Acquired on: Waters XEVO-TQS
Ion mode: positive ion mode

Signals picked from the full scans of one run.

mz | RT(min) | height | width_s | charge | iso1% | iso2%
834.034 | 0.33 | 1.7e7 | 20 | - | - | -
537.549 | 0.58 | 1.3e8 | 4 | - | - | -
537.485 | 0.58 | 1.3e8 | 4 | - | - | -
537.421 | 0.58 | 1.3e8 | 5 | - | - | -
537.229 | 0.58 | 1.3e8 | 5 | - | - | -
537.165 | 0.58 | 1.3e8 | 5 | - | - | -
536.909 | 0.58 | 1.3e8 | 4 | - | - | -
536.845 | 0.58 | 1.3e8 | 4 | - | - | -
536.781 | 0.58 | 1.3e8 | 4 | - | - | -
536.717 | 0.58 | 1.3e8 | 4 | - | - | -
536.653 | 0.58 | 1.3e8 | 3 | - | - | -
516.746 | 0.58 | 1.3e8 | 4 | - | - | -
516.810 | 0.58 | 1.3e8 | 5 | - | - | -
537.613 | 0.58 | 1.3e8 | 4 | - | - | -
537.677 | 0.58 | 1.3e8 | 4 | - | - | -
537.742 | 0.58 | 1.3e8 | 7 | - | - | -
537.805 | 0.58 | 1.3e8 | 3 | - | - | -
537.934 | 0.58 | 1.3e8 | 3 | - | - | -
515.786 | 0.58 | 1.3e8 | 5 | - | - | -
515.850 | 0.58 | 1.3e8 | 5 | - | - | -
516.682 | 0.58 | 1.3e8 | 4 | - | - | -
515.914 | 0.58 | 1.3e8 | 5 | - | - | -
516.618 | 0.58 | 1.3e8 | 4 | - | - | -
515.978 | 0.58 | 1.3e8 | 5 | - | - | -
516.042 | 0.58 | 1.3e8 | 5 | - | - | -
516.170 | 0.58 | 1.3e8 | 5 | - | - | -
516.234 | 0.58 | 1.3e8 | 5 | - | - | -
516.298 | 0.58 | 1.3e8 | 5 | - | - | -
516.362 | 0.58 | 1.3e8 | 4 | - | - | -
516.426 | 0.58 | 1.3e8 | 5 | - | - | -
516.554 | 0.58 | 1.3e8 | 4 | - | - | -
516.106 | 0.58 | 1.3e8 | 5 | - | - | -
516.490 | 0.58 | 1.3e8 | 5 | - | - | -
610.009 | 0.58 | 1.3e8 | 5 | - | - | -
609.881 | 0.58 | 1.3e8 | 5 | - | - | -
609.753 | 0.58 | 1.3e8 | 5 | - | - | -
609.817 | 0.58 | 1.3e8 | 5 | - | - | -
609.945 | 0.58 | 1.3e8 | 5 | - | - | -
610.073 | 0.58 | 1.3e8 | 5 | - | - | -
610.137 | 0.58 | 1.3e8 | 5 | - | - | -
609.625 | 0.58 | 1.3e8 | 4 | - | - | -
609.689 | 0.58 | 1.3e8 | 5 | - | - | -
610.201 | 0.58 | 1.2e8 | 5 | - | - | -
609.561 | 0.58 | 1.2e8 | 5 | - | - | -
610.265 | 0.58 | 1.1e8 | 5 | - | - | -
685.219 | 0.58 | 1.1e8 | 5 | - | - | -
685.155 | 0.58 | 1.1e8 | 5 | - | - | -
609.497 | 0.58 | 1.0e8 | 5 | - | - | -
610.329 | 0.58 | 1.0e8 | 5 | - | - | -
685.283 | 0.58 | 1.0e8 | 5 | - | - | -
610.393 | 0.58 | 1.0e8 | 5 | - | - | -
610.457 | 0.58 | 9.8e7 | 5 | - | - | -
685.539 | 0.58 | 9.2e7 | 5 | - | - | -
610.969 | 0.58 | 9.0e7 | 5 | - | - | -
610.905 | 0.58 | 8.8e7 | 5 | - | - | -
609.433 | 0.58 | 8.7e7 | 4 | - | - | -
610.841 | 0.58 | 8.7e7 | 5 | - | - | -
685.795 | 0.58 | 8.3e7 | 5 | - | - | -
685.603 | 0.58 | 8.3e7 | 5 | - | - | -
610.521 | 0.58 | 8.2e7 | 5 | - | - | -
610.649 | 0.58 | 8.2e7 | 7 | - | - | -
611.033 | 0.58 | 8.2e7 | 5 | - | - | -
685.923 | 0.58 | 8.2e7 | 5 | - | - | -
610.777 | 0.58 | 8.1e7 | 5 | - | - | -
611.097 | 0.58 | 8.0e7 | 5 | - | - | -
610.713 | 0.58 | 7.9e7 | 5 | - | - | -
610.585 | 0.58 | 7.8e7 | 5 | - | - | -
611.225 | 0.58 | 7.6e7 | 5 | - | - | -
611.161 | 0.58 | 7.3e7 | 5 | - | - | -
611.289 | 0.58 | 7.0e7 | 5 | - | - | -
686.243 | 0.58 | 6.8e7 | 5 | - | - | -
611.993 | 0.58 | 6.8e7 | 7 | - | - | -
686.371 | 0.58 | 6.6e7 | 7 | - | - | -
611.929 | 0.58 | 6.5e7 | 8 | - | - | -
611.417 | 0.58 | 6.4e7 | 7 | - | - | -
612.057 | 0.58 | 6.4e7 | 7 | - | - | -
686.307 | 0.58 | 6.4e7 | 8 | - | - | -
611.481 | 0.58 | 6.3e7 | 8 | - | - | -
611.353 | 0.58 | 6.2e7 | 7 | - | - | -
685.091 | 0.60 | 1.1e8 | 5 | - | - | -
685.027 | 0.60 | 1.1e8 | 5 | - | - | -
684.835 | 0.60 | 1.1e8 | 5 | - | - | -
684.771 | 0.60 | 1.1e8 | 5 | - | - | -
684.963 | 0.60 | 1.1e8 | 5 | - | - | -
684.899 | 0.60 | 1.1e8 | 5 | - | - | -
684.706 | 0.60 | 9.9e7 | 5 | - | - | -
685.411 | 0.60 | 9.7e7 | 5 | - | - | -
685.475 | 0.60 | 9.4e7 | 5 | - | - | -
685.347 | 0.60 | 9.2e7 | 5 | - | - | -
684.643 | 0.60 | 9.2e7 | 5 | - | - | -
685.987 | 0.60 | 8.4e7 | 5 | - | - | -
685.667 | 0.60 | 8.3e7 | 7 | - | - | -
685.731 | 0.60 | 8.0e7 | 5 | - | - | -
685.859 | 0.60 | 8.0e7 | 5 | - | - | -
686.115 | 0.60 | 7.8e7 | 5 | - | - | -
686.051 | 0.60 | 7.6e7 | 5 | - | - | -
686.179 | 0.60 | 7.5e7 | 5 | - | - | -
415.094 | 0.64 | 8.6e7 | 3 | - | - | -
415.030 | 0.64 | 8.3e7 | 3 | - | - | -
415.158 | 0.64 | 8.1e7 | 3 | - | - | -
414.902 | 0.64 | 8.1e7 | 3 | - | - | -
414.966 | 0.64 | 8.1e7 | 3 | - | - | -
415.286 | 0.64 | 7.5e7 | 3 | - | - | -
415.222 | 0.64 | 7.5e7 | 3 | - | - | -
542.222 | 0.69 | 1.9e7 | 338 | - | - | -
239.754 | 0.69 | 1.9e7 | 173 | - | - | -
542.158 | 0.69 | 1.9e7 | 267 | - | - | -
686.499 | 0.69 | 1.7e7 | 140 | - | - | -
535.949 | 0.71 | 1.9e7 | 126 | - | - | -
326.049 | 0.71 | 1.7e7 | 110 | - | - | -
536.141 | 0.73 | 2.0e7 | 118 | - | - | -
140.137 | 0.75 | 1.8e7 | 60 | - | - | -
460.287 | 0.80 | 2.2e7 | 221 | - | - | -
542.542 | 0.82 | 1.8e7 | 191 | - | - | -
460.415 | 0.85 | 2.1e7 | 213 | - | - | -
542.286 | 0.87 | 2.1e7 | 309 | - | - | -
536.013 | 0.87 | 1.9e7 | 111 | - | - | -
485.700 | 0.93 | 2.1e7 | 72 | - | - | -
460.608 | 0.93 | 1.8e7 | 139 | - | - | -
139.817 | 0.93 | 1.7e7 | 46 | - | - | -
460.095 | 0.95 | 2.2e7 | 257 | - | - | -
140.009 | 0.95 | 2.1e7 | 66 | - | - | -
140.073 | 0.95 | 1.9e7 | 61 | - | - | -
140.201 | 0.95 | 1.6e7 | 54 | - | - | -
349.223 | 0.98 | 1.9e7 | 169 | - | - | -
535.757 | 0.98 | 1.9e7 | 114 | - | - | -
139.881 | 0.98 | 1.9e7 | 75 | - | - | -
349.031 | 0.98 | 1.9e7 | 235 | - | - | -
349.159 | 1.00 | 1.8e7 | 249 | - | - | -
349.095 | 1.00 | 1.7e7 | 236 | - | - | -
348.839 | 1.00 | 1.6e7 | 29 | - | - | -
460.031 | 1.04 | 2.2e7 | 273 | - | - | -
760.491 | 1.09 | 1.6e7 | 126 | - | - | -
535.821 | 1.11 | 1.8e7 | 106 | - | - | -
611.545 | 1.13 | 1.7e7 | 109 | - | - | -
536.269 | 1.18 | 1.7e7 | 83 | - | - | -
536.077 | 1.24 | 2.0e7 | 116 | - | - | -
535.693 | 1.29 | 1.9e7 | 105 | - | - | -
535.885 | 1.36 | 2.0e7 | 104 | - | - | -
401.971 | 1.36 | 1.7e7 | 95 | - | - | -
402.355 | 1.38 | 1.8e7 | 173 | - | - | -
402.227 | 1.38 | 1.7e7 | 206 | - | - | -
402.419 | 1.38 | 1.7e7 | 128 | - | - | -
536.205 | 1.42 | 1.6e7 | 97 | - | - | -
535.565 | 1.51 | 1.7e7 | 104 | - | - | -
331.555 | 1.58 | 2.2e7 | 12 | - | - | -
686.435 | 1.62 | 1.8e7 | 145 | - | - | -
402.291 | 1.84 | 1.8e7 | 234 | - | - | -
144.683 | 3.42 | 1.8e7 | 176 | - | - | -
145.131 | 3.57 | 1.8e7 | 210 | - | - | -
144.875 | 3.60 | 1.9e7 | 215 | - | - | -
144.939 | 3.62 | 1.8e7 | 243 | - | - | -
144.747 | 3.68 | 1.8e7 | 176 | - | - | -
144.811 | 3.68 | 1.8e7 | 241 | - | - | -
139.881 | 3.88 | 7.0e7 | 127 | - | - | -
144.619 | 3.93 | 1.6e7 | 132 | - | - | -
139.625 | 3.95 | 5.7e7 | 127 | - | - | -
262.544 | 3.95 | 1.7e7 | 85 | - | - | -
139.817 | 3.97 | 6.9e7 | 117 | - | - | -
139.753 | 3.97 | 6.4e7 | 125 | - | - | -
139.689 | 3.97 | 6.0e7 | 139 | - | - | -
181.175 | 3.97 | 4.1e7 | 157 | - | - | -
181.239 | 3.97 | 3.7e7 | 192 | - | - | -
263.184 | 3.97 | 2.0e7 | 90 | - | - | -
139.561 | 3.99 | 4.6e7 | 127 | - | - | -
180.535 | 3.99 | 2.5e7 | 170 | - | - | -
263.120 | 3.99 | 2.1e7 | 104 | - | - | -
262.672 | 3.99 | 2.0e7 | 95 | - | - | -
180.599 | 4.00 | 3.2e7 | 166 | - | - | -
139.497 | 4.00 | 3.1e7 | 125 | - | - | -
262.864 | 4.00 | 2.3e7 | 92 | - | - | -
262.800 | 4.00 | 2.1e7 | 104 | - | - | -
181.367 | 4.02 | 1.6e7 | 131 | - | - | -
262.928 | 4.04 | 2.3e7 | 87 | - | - | -
263.056 | 4.06 | 2.3e7 | 97 | - | - | -
180.919 | 4.10 | 4.3e7 | 176 | - | - | -
262.736 | 4.10 | 2.4e7 | 88 | - | - | -
262.992 | 4.10 | 2.3e7 | 92 | - | - | -
140.329 | 4.11 | 3.5e7 | 122 | - | - | -
145.067 | 4.11 | 1.8e7 | 231 | - | - | -
139.945 | 4.13 | 7.3e7 | 135 | - | - | -
140.073 | 4.13 | 7.3e7 | 123 | - | - | -
140.137 | 4.13 | 7.0e7 | 133 | - | - | -
140.201 | 4.13 | 6.5e7 | 125 | - | - | -
140.265 | 4.13 | 5.1e7 | 125 | - | - | -
145.003 | 4.15 | 1.8e7 | 222 | - | - | -
180.663 | 4.17 | 3.6e7 | 170 | - | - | -
180.983 | 4.20 | 4.5e7 | 182 | - | - | -
180.791 | 4.20 | 4.0e7 | 176 | - | - | -
180.727 | 4.20 | 3.9e7 | 153 | - | - | -
181.111 | 4.22 | 4.4e7 | 200 | - | - | -
181.303 | 4.26 | 2.7e7 | 200 | - | - | -
262.608 | 4.26 | 1.9e7 | 84 | - | - | -
128.933 | 4.31 | 1.7e7 | 104 | - | - | -
181.047 | 4.35 | 4.2e7 | 185 | - | - | -
180.855 | 4.35 | 4.1e7 | 177 | - | - | -
140.009 | 4.37 | 6.9e7 | 131 | - | - | -
356.969 | 4.40 | 2.1e7 | 267 | - | - | -
129.061 | 4.62 | 1.7e7 | 108 | - | - | -
356.649 | 4.68 | 2.1e7 | 259 | - | - | -
357.097 | 4.70 | 1.8e7 | 197 | - | - | -
357.033 | 4.73 | 1.9e7 | 233 | - | - | -
356.777 | 4.75 | 2.1e7 | 262 | - | - | -
358.825 | 4.81 | 2.5e7 | 255 | - | - | -
356.713 | 4.90 | 2.2e7 | 256 | - | - | -
359.082 | 4.91 | 2.1e7 | 249 | - | - | -
359.146 | 4.97 | 1.7e7 | 221 | - | - | -
358.633 | 4.99 | 2.5e7 | 249 | - | - | -
359.018 | 5.10 | 2.3e7 | 243 | - | - | -
356.457 | 5.10 | 1.9e7 | 204 | - | - | -
356.841 | 5.11 | 2.3e7 | 247 | - | - | -
358.441 | 5.13 | 2.5e7 | 258 | - | - | -
799.087 | 5.13 | 1.8e7 | 244 | - | - | -
798.575 | 5.13 | 1.8e7 | 236 | - | - | -
358.761 | 5.15 | 2.6e7 | 253 | - | - | -
798.639 | 5.37 | 2.0e7 | 291 | - | - | -
798.831 | 5.44 | 1.8e7 | 258 | - | - | -
798.511 | 5.48 | 1.7e7 | 226 | - | - | -
798.703 | 5.59 | 1.9e7 | 261 | - | - | -
358.697 | 5.62 | 2.6e7 | 253 | - | - | -
358.953 | 5.66 | 2.4e7 | 252 | - | - | -
798.959 | 5.66 | 1.9e7 | 275 | - | - | -
358.377 | 5.72 | 2.2e7 | 267 | - | - | -
269.778 | 5.73 | 4.5e7 | 263 | - | - | -
269.842 | 5.73 | 4.4e7 | 262 | - | - | -
799.151 | 5.77 | 1.7e7 | 246 | - | - | -
268.050 | 5.81 | 5.7e7 | 270 | - | - | -
268.242 | 5.81 | 4.5e7 | 268 | - | - | -
270.098 | 5.81 | 4.4e7 | 258 | - | - | -
798.767 | 5.81 | 1.8e7 | 269 | - | - | -
269.522 | 5.82 | 3.5e7 | 265 | - | - | -
269.458 | 5.86 | 3.2e7 | 265 | - | - | -
799.471 | 5.86 | 1.7e7 | 127 | - | - | -
356.905 | 5.88 | 2.1e7 | 248 | - | - | -
356.585 | 5.88 | 2.1e7 | 233 | - | - | -
798.447 | 5.88 | 1.8e7 | 222 | - | - | -
799.023 | 5.88 | 1.7e7 | 262 | - | - | -
799.215 | 5.99 | 1.7e7 | 252 | - | - | -
358.505 | 6.03 | 2.4e7 | 264 | - | - | -
358.313 | 6.04 | 2.0e7 | 260 | - | - | -
267.922 | 6.12 | 5.9e7 | 269 | - | - | -
798.895 | 6.12 | 1.9e7 | 287 | - | - | -
267.730 | 6.13 | 5.2e7 | 259 | - | - | -
268.434 | 6.13 | 2.2e7 | 75 | - | - | -
268.114 | 6.15 | 5.7e7 | 273 | - | - | -
267.666 | 6.15 | 4.9e7 | 252 | - | - | -
269.970 | 6.15 | 4.6e7 | 259 | - | - | -
267.602 | 6.15 | 4.3e7 | 256 | - | - | -
761.067 | 6.15 | 1.7e7 | 137 | - | - | -
270.034 | 6.17 | 4.5e7 | 259 | - | - | -
356.521 | 6.19 | 1.8e7 | 223 | - | - | -
760.683 | 6.21 | 1.8e7 | 173 | - | - | -
358.890 | 6.23 | 2.5e7 | 245 | - | - | -
358.569 | 6.24 | 2.5e7 | 256 | - | - | -
686.307 | 6.43 | 1.8e7 | 172 | - | - | -
760.555 | 6.48 | 1.9e7 | 203 | - | - | -
268.178 | 6.50 | 5.0e7 | 270 | - | - | -
269.906 | 6.50 | 4.5e7 | 259 | - | - | -
270.162 | 6.50 | 4.0e7 | 263 | - | - | -
270.226 | 6.50 | 3.2e7 | 258 | - | - | -
269.394 | 6.50 | 2.2e7 | 274 | - | - | -
761.003 | 6.50 | 1.7e7 | 152 | - | - | -
760.811 | 6.50 | 1.7e7 | 166 | - | - | -
269.650 | 6.52 | 4.1e7 | 252 | - | - | -
268.370 | 6.52 | 2.4e7 | 422 | - | - | -
686.243 | 6.55 | 2.1e7 | 189 | - | - | -
760.171 | 6.57 | 2.8e7 | 209 | - | - | -
757.355 | 6.57 | 2.0e7 | 184 | - | - | -
267.858 | 6.61 | 5.9e7 | 268 | - | - | -
269.714 | 6.61 | 4.2e7 | 256 | - | - | -
267.474 | 6.61 | 3.4e7 | 255 | - | - | -
267.410 | 6.61 | 2.4e7 | 239 | - | - | -
760.875 | 6.61 | 1.7e7 | 156 | - | - | -
267.986 | 6.63 | 5.9e7 | 270 | - | - | -
760.939 | 6.64 | 1.8e7 | 178 | - | - | -
761.131 | 6.64 | 1.6e7 | 107 | - | - | -
760.747 | 6.70 | 1.7e7 | 159 | - | - | -
685.731 | 6.72 | 2.1e7 | 232 | - | - | -
402.099 | 6.72 | 1.7e7 | 104 | - | - | -
760.363 | 6.74 | 2.3e7 | 205 | - | - | -
760.491 | 6.79 | 2.1e7 | 317 | - | - | -
760.619 | 6.83 | 1.9e7 | 184 | - | - | -
179.318 | 6.92 | 3.4e7 | 218 | - | - | -
179.382 | 6.92 | 1.8e7 | 186 | - | - | -
760.427 | 6.94 | 2.2e7 | 210 | - | - | -
270.290 | 6.95 | 2.3e7 | 253 | - | - | -
490.373 | 6.95 | 1.7e7 | 27 | - | - | -
402.291 | 6.97 | 1.7e7 | 34 | - | - | -
267.794 | 6.99 | 5.5e7 | 264 | - | - | -
267.538 | 6.99 | 3.9e7 | 248 | - | - | -
178.678 | 7.03 | 3.9e7 | 224 | - | - | -
178.550 | 7.03 | 2.5e7 | 203 | - | - | -
178.742 | 7.12 | 4.3e7 | 196 | - | - | -
178.806 | 7.14 | 4.4e7 | 214 | - | - | -
178.614 | 7.14 | 3.5e7 | 204 | - | - | -
750.890 | 7.15 | 1.7e7 | 166 | - | - | -
179.126 | 7.19 | 4.7e7 | 215 | - | - | -
178.870 | 7.19 | 4.6e7 | 224 | - | - | -
161.584 | 7.23 | 1.7e7 | 40 | - | - | -
179.190 | 7.25 | 4.5e7 | 215 | - | - | -
269.586 | 7.25 | 3.8e7 | 259 | - | - | -
179.062 | 7.26 | 5.2e7 | 201 | - | - | -
178.934 | 7.26 | 4.7e7 | 186 | - | - | -
179.254 | 7.26 | 4.2e7 | 203 | - | - | -
178.998 | 7.28 | 4.9e7 | 202 | - | - | -
162.225 | 7.37 | 2.0e7 | 202 | - | - | -
750.762 | 7.37 | 1.8e7 | 152 | - | - | -
359.594 | 7.39 | 3.2e7 | 14 | - | - | -
162.097 | 7.41 | 2.3e7 | 263 | - | - | -
751.082 | 7.46 | 1.9e7 | 111 | - | - | -
343.718 | 7.46 | 1.6e7 | 81 | - | - | -
161.713 | 7.48 | 1.8e7 | 125 | - | - | -
751.018 | 7.48 | 1.8e7 | 147 | - | - | -
161.649 | 7.48 | 1.6e7 | 69 | - | - | -
343.974 | 7.54 | 1.6e7 | 96 | - | - | -
490.373 | 7.57 | 1.7e7 | 117 | - | - | -
250.637 | 7.61 | 3.7e7 | 199 | - | - | -
161.905 | 7.61 | 2.2e7 | 268 | - | - | -
534.477 | 7.61 | 1.7e7 | 16 | - | - | -
117.793 | 7.63 | 1.6e7 | 23 | - | - | -
750.826 | 7.65 | 1.9e7 | 123 | - | - | -
145.067 | 7.66 | 1.7e7 | 106 | - | - | -
251.149 | 7.70 | 3.7e7 | 178 | - | - | -
118.177 | 7.70 | 2.0e7 | 128 | - | - | -
252.941 | 7.72 | 3.9e7 | 199 | - | - | -
253.069 | 7.72 | 3.9e7 | 184 | - | - | -
534.413 | 7.74 | 1.9e7 | 173 | - | - | -
144.811 | 7.74 | 1.8e7 | 97 | - | - | -
145.003 | 7.75 | 1.8e7 | 115 | - | - | -
339.365 | 7.75 | 1.7e7 | 47 | - | - | -
250.893 | 7.77 | 4.0e7 | 209 | - | - | -
341.989 | 7.77 | 3.1e7 | 181 | - | - | -
253.197 | 7.77 | 2.6e7 | 197 | - | - | -
150.317 | 7.77 | 1.6e7 | 11 | - | - | -
144.875 | 7.79 | 1.8e7 | 143 | - | - | -
750.954 | 7.81 | 1.9e7 | 143 | - | - | -
252.685 | 7.85 | 3.5e7 | 184 | - | - | -
161.841 | 7.85 | 2.2e7 | 256 | - | - | -
181.111 | 7.85 | 2.0e7 | 83 | - | - | -
144.939 | 7.85 | 1.7e7 | 106 | - | - | -
665.888 | 7.85 | 1.7e7 | 106 | - | - | -
343.782 | 7.85 | 1.6e7 | 96 | - | - | -
161.713 | 7.86 | 2.0e7 | 90 | - | - | -
162.161 | 7.88 | 2.2e7 | 258 | - | - | -
343.910 | 7.88 | 1.7e7 | 90 | - | - | -
180.855 | 7.90 | 1.8e7 | 74 | - | - | -
250.701 | 7.92 | 3.9e7 | 187 | - | - | -
533.901 | 7.94 | 2.1e7 | 200 | - | - | -
621.850 | 7.94 | 1.9e7 | 115 | - | - | -
326.561 | 7.96 | 1.8e7 | 98 | - | - | -
322.721 | 7.96 | 1.7e7 | 52 | - | - | -
233.672 | 7.97 | 2.3e7 | 99 | - | - | -
622.234 | 7.99 | 2.0e7 | 202 | - | - | -
622.426 | 7.99 | 1.9e7 | 102 | - | - | -
236.040 | 8.01 | 1.9e7 | 97 | - | - | -
322.785 | 8.01 | 1.7e7 | 97 | - | - | -
161.777 | 8.05 | 2.0e7 | 245 | - | - | -
117.857 | 8.05 | 1.7e7 | 76 | - | - | -
179.062 | 8.06 | 4.0e7 | 109 | - | - | -
179.126 | 8.06 | 3.6e7 | 108 | - | - | -
178.870 | 8.06 | 3.6e7 | 109 | - | - | -
179.254 | 8.06 | 3.5e7 | 114 | - | - | -
178.806 | 8.06 | 3.4e7 | 111 | - | - | -
178.678 | 8.06 | 3.1e7 | 94 | - | - | -
181.047 | 8.06 | 2.2e7 | 81 | - | - | -
324.833 | 8.06 | 2.0e7 | 115 | - | - | -
180.727 | 8.06 | 2.0e7 | 62 | - | - | -
180.983 | 8.06 | 2.0e7 | 80 | - | - | -
178.550 | 8.06 | 1.9e7 | 79 | - | - | -
118.305 | 8.06 | 1.7e7 | 76 | - | - | -
622.170 | 8.08 | 2.1e7 | 209 | - | - | -
710.246 | 8.08 | 1.9e7 | 96 | - | - | -
324.577 | 8.08 | 1.9e7 | 114 | - | - | -
709.925 | 8.08 | 1.8e7 | 84 | - | - | -
324.513 | 8.08 | 1.8e7 | 102 | - | - | -
666.080 | 8.08 | 1.7e7 | 144 | - | - | -
251.213 | 8.10 | 2.9e7 | 199 | - | - | -
324.641 | 8.10 | 2.0e7 | 104 | - | - | -
250.765 | 8.12 | 3.9e7 | 196 | - | - | -
235.976 | 8.12 | 1.9e7 | 98 | - | - | -
324.385 | 8.12 | 1.7e7 | 72 | - | - | -
180.791 | 8.12 | 1.6e7 | 75 | - | - | -
161.969 | 8.14 | 2.2e7 | 276 | - | - | -
180.919 | 8.14 | 1.8e7 | 78 | - | - | -
322.656 | 8.14 | 1.7e7 | 70 | - | - | -
324.769 | 8.16 | 2.1e7 | 106 | - | - | -
666.208 | 8.16 | 1.8e7 | 121 | - | - | -
621.978 | 8.17 | 2.0e7 | 184 | - | - | -
489.989 | 8.17 | 1.8e7 | 114 | - | - | -
446.269 | 8.17 | 1.6e7 | 83 | - | - | -
252.877 | 8.19 | 3.7e7 | 192 | - | - | -
161.649 | 8.19 | 1.7e7 | 83 | - | - | -
250.445 | 8.21 | 2.5e7 | 181 | - | - | -
665.952 | 8.21 | 1.7e7 | 126 | - | - | -
233.992 | 8.25 | 2.1e7 | 105 | - | - | -
533.965 | 8.25 | 2.1e7 | 189 | - | - | -
326.690 | 8.25 | 1.8e7 | 115 | - | - | -
534.285 | 8.26 | 2.2e7 | 247 | - | - | -
234.120 | 8.26 | 1.8e7 | 92 | - | - | -
490.437 | 8.26 | 1.6e7 | 92 | - | - | -
